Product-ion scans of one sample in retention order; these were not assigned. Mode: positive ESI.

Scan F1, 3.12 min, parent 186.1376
mz,intensity
75.0235,10
84.9607,8
127.0981,8
134.0199,9
145.1064,11
151.0496,7
163.1150,100
168.1040,8
174.0150,8
181.1223,21

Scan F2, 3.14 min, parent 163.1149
mz,intensity
81.0675,24
83.0647,23
121.0651,23
136.0341,29
137.0575,100
138.0486,39
140.0586,47
148.0628,24
160.0679,29
163.1116,31

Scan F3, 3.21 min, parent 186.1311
mz,intensity
89.0410,9
108.9625,9
145.1068,12
154.0219,12
162.0078,12
163.0548,9
163.1141,100
164.1139,12
181.1236,16
186.1340,26

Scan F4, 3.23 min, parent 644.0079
mz,intensity
237.9251,8
391.0895,10
484.9260,9
505.2703,9
572.1202,8
582.0188,8
602.0127,12
641.3721,8
642.0211,12
644.0020,100

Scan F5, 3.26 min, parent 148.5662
mz,intensity
77.0338,37
88.0153,63
98.9948,63
105.0368,63
122.0195,100
130.0868,46
145.0528,56

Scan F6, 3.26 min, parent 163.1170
mz,intensity
84.9606,33
105.0366,19
132.1068,30
137.0599,38
139.9830,100
140.0593,26
148.0545,28
149.0301,23
149.0622,35
160.0741,24

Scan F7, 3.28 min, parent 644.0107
mz,intensity
337.1149,8
354.2382,8
385.3874,9
457.9894,9
473.0753,11
565.0491,11
581.2372,9
590.1720,9
641.0024,37
644.0134,100

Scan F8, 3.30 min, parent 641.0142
mz,intensity
97.0976,64
189.1232,67
253.0031,81
277.1003,69
326.3937,71
386.9530,81
422.3094,100
506.0635,81
535.2076,83
602.0194,90

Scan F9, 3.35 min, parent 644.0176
mz,intensity
289.0915,3
299.9638,3
299.9938,3
329.2111,3
602.0185,10
641.0107,14
641.3372,7
641.5050,12
642.3438,3
644.0103,100

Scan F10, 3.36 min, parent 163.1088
mz,intensity
105.0331,29
117.0680,19
118.0250,19
134.0542,19
137.0567,100
139.0640,32
149.0638,46
151.0691,39
152.9866,24
160.0684,32

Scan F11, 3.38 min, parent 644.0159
mz,intensity
149.0615,5
241.1156,4
337.1136,5
351.9637,5
472.2719,4
602.0185,9
631.5229,4
640.9988,18
642.0698,4
644.0120,100

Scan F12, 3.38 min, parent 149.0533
mz,intensity
88.0110,19
105.0341,100
122.0130,16
137.0569,20

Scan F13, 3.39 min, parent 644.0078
mz,intensity
149.0650,29
342.8535,34
387.9957,30
390.9464,30
441.9477,37
526.2620,28
542.8234,31
640.9976,100
641.3527,45
642.3533,27

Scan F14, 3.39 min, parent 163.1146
mz,intensity
96.9965,26
105.0318,23
128.0472,32
135.0822,18
137.0598,21
149.0660,100
151.0299,26
160.0737,26
160.9486,24
163.1145,60

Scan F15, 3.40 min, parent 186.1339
mz,intensity
75.0271,6
127.0922,16
145.1031,29
161.0994,20
163.1153,100
164.1194,8
166.0788,6
178.9980,6
181.1290,26
182.1272,7

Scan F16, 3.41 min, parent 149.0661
mz,intensity
75.8901,66
81.0675,45
93.0675,62
105.0334,100
106.0369,37
118.0176,71
132.0015,34
132.9630,37

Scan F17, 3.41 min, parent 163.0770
mz,intensity
95.0093,30
105.0348,36
137.0568,100
139.0552,27
145.0476,18
148.0583,27
148.8108,20
149.0642,25
151.0677,19
161.0774,21

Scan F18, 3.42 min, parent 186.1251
mz,intensity
107.0503,14
127.0955,31
135.0241,7
145.1036,35
163.1171,100
164.1165,28
177.0093,9
181.0132,10
181.1259,63
186.1280,39

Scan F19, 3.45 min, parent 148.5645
mz,intensity
91.0529,66
105.0335,100
118.0080,71
122.0189,97
132.0035,95
133.0643,84
134.0569,45

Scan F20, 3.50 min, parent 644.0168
mz,intensity
87.0393,10
179.0143,9
358.8803,10
476.0279,11
479.9854,12
580.9514,10
602.0169,12
641.0191,15
641.3986,13
644.0087,100

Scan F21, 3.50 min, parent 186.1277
mz,intensity
75.0078,8
75.0262,9
127.0972,7
144.0053,8
145.1041,6
162.0035,8
163.1148,100
164.1157,10
181.1250,40
186.1317,14

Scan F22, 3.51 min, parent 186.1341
mz,intensity
127.0902,12
136.9572,7
145.1045,8
152.0229,11
163.0134,6
163.1153,100
163.1851,6
164.1157,11
181.1260,25
183.1288,7

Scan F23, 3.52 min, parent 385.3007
mz,intensity
117.0911,56
119.0951,9
175.1313,43
233.1730,14
291.2250,10
325.1602,9
367.2661,100
368.2695,43
378.4135,10
383.2842,9

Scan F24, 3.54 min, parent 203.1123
mz,intensity
81.0698,7
125.0562,9
129.0918,7
140.0419,10
180.0164,7
191.0159,9
191.0600,15
194.0409,7
200.0992,12
203.1124,100

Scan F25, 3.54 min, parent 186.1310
mz,intensity
75.0258,19
77.0045,14
95.0154,11
127.0937,10
145.1030,26
149.0470,9
159.0039,11
163.1161,100
181.1244,70
186.1334,46

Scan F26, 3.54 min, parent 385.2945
mz,intensity
117.0915,100
168.0450,12
175.1320,59
233.1780,25
234.1463,13
253.0895,13
253.8107,14
259.9734,12
367.2678,93
368.2749,19

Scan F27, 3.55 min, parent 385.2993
mz,intensity
100.1400,9
117.0883,58
175.1151,10
175.1331,29
176.1393,17
200.9557,13
233.1699,13
365.2267,10
367.2657,100
368.2740,14

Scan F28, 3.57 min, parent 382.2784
mz,intensity
115.0735,22
117.0936,48
175.1341,47
234.1860,11
251.0530,11
251.1873,19
265.1346,12
317.3598,11
367.2710,100
368.2570,13

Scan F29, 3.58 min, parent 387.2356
mz,intensity
133.0987,3
138.8712,4
175.1301,4
234.1423,3
294.1208,3
326.2043,3
328.9788,3
344.9463,4
385.2232,5
387.2372,100

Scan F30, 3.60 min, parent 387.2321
mz,intensity
139.0814,3
170.0614,3
245.0720,3
260.0292,3
286.0140,3
293.0826,3
328.0769,3
329.1202,3
344.0384,3
387.2337,100

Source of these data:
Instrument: impact
Run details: method: C18 reverse phase, ESI positive, Maxis Impact HD; run type: blank
Title: Malawi Legume Study
MassIVE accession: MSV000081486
